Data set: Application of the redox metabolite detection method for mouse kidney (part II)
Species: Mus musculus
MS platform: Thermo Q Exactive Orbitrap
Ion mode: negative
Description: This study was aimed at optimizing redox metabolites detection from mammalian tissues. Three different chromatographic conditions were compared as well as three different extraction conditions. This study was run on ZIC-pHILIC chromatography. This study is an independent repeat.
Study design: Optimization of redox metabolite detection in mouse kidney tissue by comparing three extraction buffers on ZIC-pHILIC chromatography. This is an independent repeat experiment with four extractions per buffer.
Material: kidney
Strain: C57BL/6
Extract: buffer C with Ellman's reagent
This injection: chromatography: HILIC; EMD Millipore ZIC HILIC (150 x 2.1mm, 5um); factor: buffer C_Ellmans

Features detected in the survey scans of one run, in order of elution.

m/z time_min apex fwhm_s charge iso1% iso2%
293.114 6.78 3.9e5 13 1 17 -
343.054 6.78 3.2e5 18 - - -
155.108 6.78 1.1e5 97 - - -
304.067 6.78 1.1e5 42 - - -
155.071 6.78 9.3e4 7 - - -
244.066 6.78 8.8e4 7 - - -
380.157 6.78 7.1e4 15 - - -
252.994 6.80 7.5e4 9 - - -
115.004 6.80 9.4e5 13 - - -
76.970 6.80 5.8e5 95 - - -
169.062 6.80 1.3e5 19 - - -
180.034 6.80 1.0e5 18 - - -
141.092 6.80 7.5e4 43 - - -
133.041 6.80 7.2e4 12 - - -
289.029 6.82 2.6e5 16 - - -
152.023 6.83 3.7e5 19 - - -
213.001 6.83 2.4e5 30 - - -
275.997 6.83 2.1e5 25 - - -
150.042 6.83 1.4e5 21 - - -
139.051 6.83 1.1e5 19 - - -
229.083 6.83 9.4e4 10 - - -
633.178 6.83 8.8e4 67 1 25 -
113.061 6.83 8.2e4 58 - - -
299.136 6.83 8.0e4 15 - - -
116.072 6.85 7.9e5 4 - - -
242.028 6.85 7.1e5 17 1 18 -
301.068 6.85 3.8e5 16 - - -
325.042 6.85 3.3e5 15 1 13 -
405.985 6.85 1.9e5 37 - - -
146.082 6.85 1.1e5 18 - - -
235.008 6.85 8.9e4 10 - - -
149.046 6.85 8.5e4 15 - - -
250.145 6.85 8.3e4 43 - - -
214.022 6.85 7.3e4 18 - - -
200.174 6.85 7.1e4 37 - - -
431.095 6.88 3.8e5 30 1 18 2
96.977 6.88 3.1e5 65 - - -
632.175 6.88 2.1e5 94 - - -
303.060 6.88 1.4e5 13 - - -
108.020 6.88 1.4e5 16 - - -
